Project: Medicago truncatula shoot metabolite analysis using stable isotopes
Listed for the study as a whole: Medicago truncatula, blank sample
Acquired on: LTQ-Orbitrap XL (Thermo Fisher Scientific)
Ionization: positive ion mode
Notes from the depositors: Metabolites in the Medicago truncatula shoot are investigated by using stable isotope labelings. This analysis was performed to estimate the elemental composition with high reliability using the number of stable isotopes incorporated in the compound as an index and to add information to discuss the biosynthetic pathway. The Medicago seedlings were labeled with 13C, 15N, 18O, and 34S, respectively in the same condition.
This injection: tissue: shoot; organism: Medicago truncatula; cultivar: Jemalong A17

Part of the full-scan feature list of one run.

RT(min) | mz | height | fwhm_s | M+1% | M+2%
16.22 | 181.579 | 2.0e5 | 13 | 12 | -
16.22 | 381.194 | 1.9e5 | 8 | - | -
16.22 | 161.567 | 1.9e5 | 13 | - | -
16.22 | 326.103 | 1.8e5 | 13 | - | -
16.22 | 170.573 | 1.7e5 | 13 | - | -
16.22 | 243.154 | 1.7e5 | 8 | - | -
16.22 | 168.077 | 1.7e5 | 11 | - | -
16.22 | 568.250 | 1.6e5 | 8 | - | -
16.22 | 506.279 | 1.6e5 | 8 | - | -
16.22 | 161.066 | 1.5e5 | 13 | - | -
16.22 | 225.143 | 1.4e5 | 8 | - | -
16.22 | 567.246 | 1.3e5 | 8 | - | -
16.22 | 242.150 | 1.3e5 | 8 | - | -
16.22 | 170.071 | 1.3e5 | 13 | - | -
16.22 | 288.212 | 1.2e5 | 8 | - | -
16.25 | 415.153 | 3.5e5 | 8 | - | -
16.25 | 416.157 | 3.5e5 | 8 | - | -
16.25 | 417.160 | 3.1e5 | 8 | - | -
16.25 | 414.150 | 2.9e5 | 8 | - | -
16.25 | 413.147 | 2.3e5 | 8 | - | -
16.25 | 412.143 | 1.3e5 | 8 | - | -
16.29 | 364.183 | 1.6e5 | 10 | - | -
16.29 | 363.179 | 1.4e5 | 10 | - | -
16.29 | 365.186 | 1.4e5 | 12 | - | -
16.33 | 135.102 | 3.6e5 | 6 | - | -
16.36 | 228.123 | 2.2e5 | 9 | 24 | 15
16.38 | 164.102 | 3.4e5 | 8 | - | -
16.38 | 165.105 | 2.7e5 | 8 | - | -
16.41 | 322.147 | 6.9e5 | 11 | - | -
16.41 | 344.220 | 5.9e5 | 11 | - | -
16.41 | 316.188 | 5.4e5 | 7 | - | -
16.41 | 303.175 | 4.5e5 | 7 | 7 | -
16.41 | 342.213 | 3.9e5 | 11 | - | -
16.41 | 343.216 | 3.9e5 | 11 | - | -
16.41 | 321.144 | 3.4e5 | 11 | 22 | -
16.41 | 170.563 | 2.9e5 | 7 | - | -
16.41 | 171.065 | 2.6e5 | 7 | - | -
16.41 | 402.125 | 2.4e5 | 7 | - | -
16.41 | 396.115 | 1.4e5 | 7 | - | -
16.41 | 300.165 | 1.3e5 | 7 | - | -
16.41 | 341.131 | 1.2e5 | 7 | - | -
16.41 | 423.114 | 1.2e5 | 9 | - | -
16.43 | 397.119 | 4.1e5 | 7 | - | -
16.43 | 302.172 | 4.0e5 | 7 | - | -
16.43 | 314.182 | 3.9e5 | 7 | - | -
16.43 | 315.185 | 3.4e5 | 7 | - | -
16.43 | 301.168 | 2.9e5 | 7 | - | -
16.43 | 170.061 | 1.5e5 | 7 | - | -
16.48 | 164.102 | 5.2e5 | 11 | - | -
16.48 | 165.105 | 4.3e5 | 11 | - | -
16.48 | 163.098 | 3.6e5 | 15 | - | -
16.48 | 162.095 | 2.3e5 | 15 | - | -
16.48 | 158.081 | 2.3e5 | 15 | - | -
16.48 | 160.088 | 1.7e5 | 15 | - | -
16.48 | 161.091 | 1.2e5 | 15 | - | -
16.51 | 209.159 | 1.6e5 | 11 | - | -
16.51 | 210.163 | 1.3e5 | 12 | - | -
16.51 | 159.085 | 1.2e5 | 17 | - | -
16.54 | 344.175 | 2.3e5 | 10 | - | -
16.54 | 345.178 | 2.2e5 | 10 | - | -
16.54 | 343.171 | 2.0e5 | 10 | - | -
16.54 | 338.155 | 1.9e5 | 10 | - | -
16.54 | 337.151 | 1.3e5 | 10 | - | -
16.54 | 342.168 | 1.3e5 | 10 | - | -
16.61 | 505.240 | 1.9e5 | 9 | - | -
16.73 | 445.175 | 1.9e5 | 13 | 35 | 23
16.76 | 305.077 | 6.5e5 | 11 | 17 | -
16.76 | 323.088 | 5.7e5 | 11 | 16 | -
16.76 | 345.070 | 3.0e5 | 11 | 17 | -
16.76 | 364.182 | 2.2e5 | 11 | - | -
16.76 | 365.186 | 2.2e5 | 11 | - | -
16.76 | 363.179 | 2.0e5 | 11 | - | -
16.76 | 366.189 | 1.8e5 | 11 | - | -
16.76 | 367.192 | 1.4e5 | 9 | - | -
16.76 | 216.123 | 1.2e5 | 11 | - | -
16.76 | 201.534 | 1.2e5 | 11 | - | -
16.80 | 362.175 | 2.1e5 | 20 | - | -
16.83 | 333.169 | 5.8e5 | 9 | - | -
16.83 | 334.172 | 5.5e5 | 9 | - | -
16.83 | 332.165 | 4.1e5 | 9 | - | -
16.83 | 335.175 | 3.5e5 | 11 | - | -
16.83 | 331.162 | 1.9e5 | 11 | - | -
16.83 | 339.127 | 1.7e5 | 9 | - | -
16.83 | 338.124 | 1.7e5 | 11 | - | -
16.83 | 256.084 | 1.2e5 | 13 | - | -
16.94 | 360.168 | 2.2e5 | 17 | - | -
16.94 | 361.172 | 2.2e5 | 17 | - | -
16.94 | 359.165 | 1.7e5 | 17 | - | -
16.94 | 132.004 | 1.4e5 | 224 | - | -
16.94 | 377.195 | 1.2e5 | 11 | - | -
17.02 | 284.207 | 5.6e5 | 11 | 14 | -
17.02 | 239.149 | 2.2e5 | 9 | 11 | -
17.02 | 256.176 | 1.4e5 | 9 | - | -
17.02 | 375.179 | 1.2e5 | 11 | - | -
17.09 | 505.240 | 3.4e5 | 9 | 23 | -
17.13 | 342.176 | 4.8e5 | 9 | 16 | -
17.13 | 353.213 | 4.4e5 | 11 | - | -
17.13 | 354.217 | 4.3e5 | 9 | - | -
17.13 | 352.210 | 4.1e5 | 9 | - | -
17.13 | 358.169 | 3.0e5 | 9 | - | -
17.13 | 351.207 | 2.9e5 | 9 | - | -
17.13 | 359.172 | 2.5e5 | 9 | - | -
17.13 | 347.132 | 2.4e5 | 9 | 17 | -
17.13 | 355.220 | 2.4e5 | 9 | - | -
17.13 | 376.179 | 2.2e5 | 9 | - | -
17.13 | 350.203 | 2.2e5 | 9 | - | -
17.13 | 357.165 | 2.2e5 | 9 | - | -
17.13 | 356.162 | 1.6e5 | 9 | - | -
17.13 | 349.200 | 1.5e5 | 9 | - | -
17.13 | 360.175 | 1.2e5 | 11 | - | -
17.17 | 158.003 | 2.4e5 | 289 | - | -
17.17 | 284.161 | 1.4e5 | 11 | - | -
17.21 | 195.088 | 6.1e5 | 46 | - | -
17.21 | 171.149 | 4.3e5 | 499 | - | -
17.21 | 102.034 | 3.1e5 | 90 | - | -
17.28 | 308.131 | 4.3e5 | 9 | - | -
17.28 | 307.128 | 3.3e5 | 9 | - | -
17.28 | 309.134 | 2.4e5 | 9 | - | -
17.28 | 367.155 | 2.0e5 | 9 | - | -
17.28 | 306.124 | 1.8e5 | 9 | - | -
17.28 | 366.151 | 1.6e5 | 11 | - | -
17.32 | 239.114 | 2.1e5 | 11 | - | -
17.32 | 368.158 | 2.0e5 | 9 | - | -
17.32 | 238.111 | 1.9e5 | 11 | - | -
17.32 | 355.114 | 1.8e5 | 9 | - | -
17.32 | 369.161 | 1.6e5 | 9 | - | -
17.32 | 237.108 | 1.5e5 | 11 | - | -
17.36 | 353.135 | 3.9e5 | 9 | 33 | 12
17.36 | 419.119 | 2.7e5 | 9 | - | -
17.39 | 237.081 | 1.3e5 | 10 | - | -
17.39 | 232.064 | 1.2e5 | 10 | - | -
17.49 | 343.235 | 2.2e5 | 8 | - | -
17.49 | 307.169 | 1.8e5 | 11 | 26 | -
17.49 | 113.096 | 1.6e5 | 8 | - | -
17.52 | 649.307 | 6.8e5 | 6 | - | -
17.52 | 648.304 | 6.6e5 | 6 | - | -
17.52 | 650.310 | 5.8e5 | 6 | 60 | 21
17.52 | 330.159 | 5.4e5 | 10 | - | -
17.52 | 647.300 | 5.3e5 | 6 | - | -
17.52 | 336.118 | 4.4e5 | 10 | 27 | -
17.52 | 654.262 | 4.2e5 | 6 | - | -
17.52 | 298.132 | 4.2e5 | 10 | - | -
17.52 | 299.135 | 4.2e5 | 10 | - | -
17.52 | 361.200 | 4.1e5 | 10 | - | -
17.52 | 653.259 | 4.0e5 | 6 | - | -
17.52 | 652.256 | 3.8e5 | 6 | - | -
17.52 | 198.062 | 3.8e5 | 10 | - | -
17.52 | 198.563 | 3.8e5 | 10 | 8 | -
17.52 | 362.203 | 3.7e5 | 10 | - | -
17.52 | 646.297 | 3.7e5 | 6 | - | -
17.52 | 655.266 | 3.5e5 | 6 | 58 | 23
17.52 | 335.115 | 3.2e5 | 6 | - | -
17.52 | 239.077 | 3.0e5 | 10 | - | -
17.52 | 238.074 | 3.0e5 | 10 | - | -
17.52 | 360.197 | 2.8e5 | 10 | - | -
17.52 | 297.128 | 2.8e5 | 10 | - | -
17.52 | 363.207 | 2.8e5 | 8 | 8 | -
17.52 | 651.253 | 2.7e5 | 6 | - | -
17.52 | 197.560 | 2.7e5 | 10 | - | -
17.52 | 335.617 | 2.4e5 | 8 | - | -
17.52 | 300.138 | 2.3e5 | 10 | - | -
17.52 | 199.065 | 2.3e5 | 10 | 13 | -
17.52 | 237.070 | 2.3e5 | 10 | - | -
17.52 | 344.238 | 2.1e5 | 8 | - | -
17.52 | 329.155 | 2.0e5 | 10 | - | -
17.52 | 334.614 | 1.9e5 | 6 | - | -
17.52 | 132.056 | 1.8e5 | 10 | - | -
17.52 | 650.249 | 1.8e5 | 6 | - | -
17.52 | 645.294 | 1.8e5 | 6 | - | -
17.52 | 133.059 | 1.8e5 | 10 | - | -
17.52 | 240.081 | 1.8e5 | 10 | - | -
17.52 | 359.193 | 1.5e5 | 10 | - | -
17.52 | 493.185 | 1.3e5 | 6 | 90 | -
17.52 | 296.125 | 1.3e5 | 10 | - | -
17.52 | 281.124 | 1.2e5 | 10 | - | -
17.52 | 280.121 | 1.2e5 | 6 | - | -
17.54 | 197.058 | 1.3e5 | 10 | - | -
17.57 | 268.082 | 3.5e5 | 9 | 16 | -
17.57 | 115.112 | 1.2e5 | 7 | - | -
17.60 | 251.106 | 1.7e5 | 10 | - | -
17.60 | 252.110 | 1.6e5 | 10 | - | -
17.60 | 250.103 | 1.4e5 | 10 | - | -
17.68 | 363.179 | 3.7e5 | 9 | - | -
17.68 | 364.183 | 3.3e5 | 9 | - | -
17.68 | 362.176 | 2.9e5 | 9 | - | -
17.68 | 513.202 | 2.3e5 | 9 | 46 | 30
17.68 | 365.186 | 2.1e5 | 11 | - | -
17.68 | 361.172 | 1.6e5 | 9 | - | -
17.68 | 512.199 | 1.2e5 | 9 | - | -
17.75 | 195.088 | 5.6e5 | 18 | - | -
17.75 | 184.003 | 1.2e5 | 21 | - | -
17.82 | 186.957 | 4.9e5 | 7 | - | -
17.82 | 395.233 | 2.7e5 | 8 | - | -
17.82 | 158.962 | 2.5e5 | 7 | - | -
17.82 | 394.230 | 2.5e5 | 8 | - | -
17.82 | 386.203 | 2.2e5 | 8 | 35 | 21
17.82 | 396.236 | 2.0e5 | 8 | - | -
17.82 | 393.226 | 1.9e5 | 8 | - | -
17.82 | 232.980 | 1.9e5 | 7 | - | -
17.82 | 392.223 | 1.3e5 | 8 | - | -
